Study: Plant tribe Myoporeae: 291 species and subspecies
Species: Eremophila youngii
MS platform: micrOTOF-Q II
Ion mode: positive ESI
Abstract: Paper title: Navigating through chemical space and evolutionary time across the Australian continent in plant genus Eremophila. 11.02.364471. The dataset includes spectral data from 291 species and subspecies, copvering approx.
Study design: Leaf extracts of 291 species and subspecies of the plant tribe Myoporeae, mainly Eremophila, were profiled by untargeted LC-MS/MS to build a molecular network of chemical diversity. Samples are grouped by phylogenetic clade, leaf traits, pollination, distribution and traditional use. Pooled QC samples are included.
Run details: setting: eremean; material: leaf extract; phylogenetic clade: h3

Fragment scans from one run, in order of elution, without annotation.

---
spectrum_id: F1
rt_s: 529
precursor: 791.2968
mass: [139.1129, 147.0636, 149.0970, 150.1021, 163.0395, 164.0414, 167.1078, 168.1107, 247.1148, 251.1188, 255.0931, 275.1253, 276.1364, 293.1366, 294.1610, 295.1606, 309.1038, 310.1504, 311.1465, 313.1608, 325.0868, 329.1672, 421.1770, 430.1820, 444.1600, 461.1582, 473.1754, 474.1809, 491.1922, 492.1870, 583.2123, 601.2296, 619.2395, 620.2326, 627.2466, 637.3662]
rel: [3, 4, 21, 3, 100, 16, 32, 4, 4, 3, 5, 8, 2, 13, 3, 4, 5, 3, 11, 4, 2, 6, 3, 2, 2, 4, 23, 10, 34, 12, 4, 2, 7, 6, 4, 2]

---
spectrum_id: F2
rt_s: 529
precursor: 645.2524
mass: [81.0698, 93.0738, 121.1031, 139.1070, 145.0264, 149.0958, 150.1000, 163.0388, 163.1205, 164.0451, 165.0467, 167.1069, 168.1092, 177.0562, 181.0534, 217.0830, 311.1457, 312.1588, 317.0603, 318.1084, 329.1601, 473.1811, 474.1845, 491.1974, 492.2003]
rel: [10, 3, 3, 2, 2, 30, 4, 100, 3, 8, 2, 38, 2, 3, 2, 2, 10, 3, 8, 3, 3, 4, 2, 15, 4]

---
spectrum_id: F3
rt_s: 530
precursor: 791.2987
mass: [81.0698, 149.0967, 163.0393, 164.0459, 165.0529, 167.1074, 168.1116, 181.0545, 245.0832, 275.1305, 276.1242, 293.1390, 294.1409, 295.1574, 307.0758, 309.0991, 311.1542, 312.1503, 313.1544, 325.0903, 329.1648, 447.1968, 457.2066, 461.1411, 473.1789, 474.1848, 474.2591, 491.1925, 492.1888, 619.2369, 620.2580, 627.2537, 637.2599, 638.2558, 645.2714]
rel: [3, 19, 100, 9, 3, 35, 7, 3, 2, 8, 2, 12, 4, 2, 2, 7, 9, 2, 3, 2, 3, 2, 3, 3, 22, 7, 2, 22, 6, 6, 3, 2, 4, 3, 2]

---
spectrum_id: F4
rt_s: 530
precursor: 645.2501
mass: [81.0704, 93.0699, 139.1127, 149.0974, 150.0978, 163.0391, 164.0412, 164.0952, 167.1059, 181.0504, 245.0815, 275.1222, 293.1369, 311.1472, 317.0657, 329.1548, 473.1852, 491.1904, 492.1972]
rel: [4, 4, 3, 24, 2, 100, 7, 3, 29, 2, 3, 3, 3, 7, 5, 3, 6, 9, 3]

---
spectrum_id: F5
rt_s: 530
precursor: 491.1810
mass: [79.0517, 81.0705, 121.1014, 135.0387, 149.0947, 163.0393, 164.0385, 167.1040, 283.2112]
rel: [7, 22, 11, 5, 52, 100, 8, 12, 5]

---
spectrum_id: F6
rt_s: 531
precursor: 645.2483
mass: [81.0689, 121.0984, 149.0963, 150.0994, 163.0395, 164.0432, 167.1071, 293.1392, 307.0804, 311.1479, 317.0665, 317.1143, 329.1593, 473.1750, 491.1881, 492.1930]
rel: [4, 2, 20, 3, 100, 6, 28, 3, 2, 7, 3, 2, 4, 6, 11, 4]

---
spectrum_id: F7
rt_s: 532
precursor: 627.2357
mass: [93.0741, 147.0477, 147.0841, 149.0964, 163.0402, 164.0408, 165.0546, 167.1094, 177.0547, 209.1192, 311.1442, 313.1471, 426.1592, 473.1780]
rel: [9, 7, 7, 70, 100, 11, 6, 9, 14, 5, 13, 5, 5, 23]

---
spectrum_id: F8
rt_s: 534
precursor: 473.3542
mass: [95.1079, 147.0433, 149.0967, 162.1503, 163.0379, 219.1732, 237.1843, 238.1870, 239.1859]
rel: [2, 2, 6, 2, 14, 13, 100, 15, 2]

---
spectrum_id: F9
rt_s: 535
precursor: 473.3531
mass: [85.0645, 93.0688, 135.1196, 163.0415, 219.1724, 237.1852, 238.1880]
rel: [2, 3, 3, 2, 11, 100, 18]

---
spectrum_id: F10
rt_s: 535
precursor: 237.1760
mass: [67.0543, 69.0334, 69.0724, 70.0361, 77.0355, 79.0540, 81.0693, 91.0547, 93.0700, 94.0730, 95.0853, 97.0657, 105.0704, 107.0871, 108.0914, 109.0643, 109.1012, 111.0797, 119.0864, 121.0657, 121.0996, 123.0804, 123.1161, 133.1011, 135.0811, 135.1180, 136.1185, 137.0970, 145.1024, 149.0967, 149.1304, 159.1165, 161.1326, 163.1085, 177.1657, 219.1770]
rel: [14, 100, 7, 7, 6, 4, 30, 10, 95, 6, 16, 9, 7, 36, 4, 17, 67, 25, 10, 8, 17, 7, 33, 8, 45, 88, 14, 6, 11, 7, 5, 10, 5, 10, 5, 17]

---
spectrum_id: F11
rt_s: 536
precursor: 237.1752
mass: [67.0537, 69.0334, 69.0704, 70.0379, 79.0528, 81.0709, 83.0869, 85.0636, 91.0529, 93.0696, 94.0739, 95.0879, 105.0705, 107.0861, 109.0629, 109.1011, 110.1023, 111.0816, 119.0886, 121.0658, 121.1011, 123.0830, 123.1174, 125.0986, 135.0804, 135.1162, 136.0816, 136.1204, 137.0960, 145.0988, 149.1326, 159.1162, 161.1329, 163.1091, 201.1653, 219.1741]
rel: [11, 100, 7, 5, 7, 25, 5, 6, 11, 95, 6, 10, 6, 31, 9, 52, 6, 25, 7, 11, 20, 10, 35, 5, 35, 84, 11, 6, 11, 10, 7, 11, 5, 14, 5, 12]

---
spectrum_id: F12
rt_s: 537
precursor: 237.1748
mass: [67.0538, 69.0334, 69.0691, 79.0548, 81.0686, 83.0838, 85.0631, 91.0557, 93.0703, 94.0721, 95.0863, 105.0709, 107.0863, 108.0898, 109.0668, 109.1008, 110.1028, 111.0816, 119.0864, 121.0639, 121.1004, 123.0810, 123.1184, 131.0843, 133.1001, 135.0803, 135.1179, 136.0820, 136.1195, 137.0943, 145.1038, 149.1368, 159.1161, 161.1343, 163.1109, 219.1739]
rel: [13, 96, 14, 9, 23, 5, 12, 11, 86, 5, 14, 17, 25, 6, 10, 59, 7, 26, 9, 6, 19, 5, 28, 8, 15, 35, 100, 6, 13, 8, 7, 6, 14, 9, 15, 11]
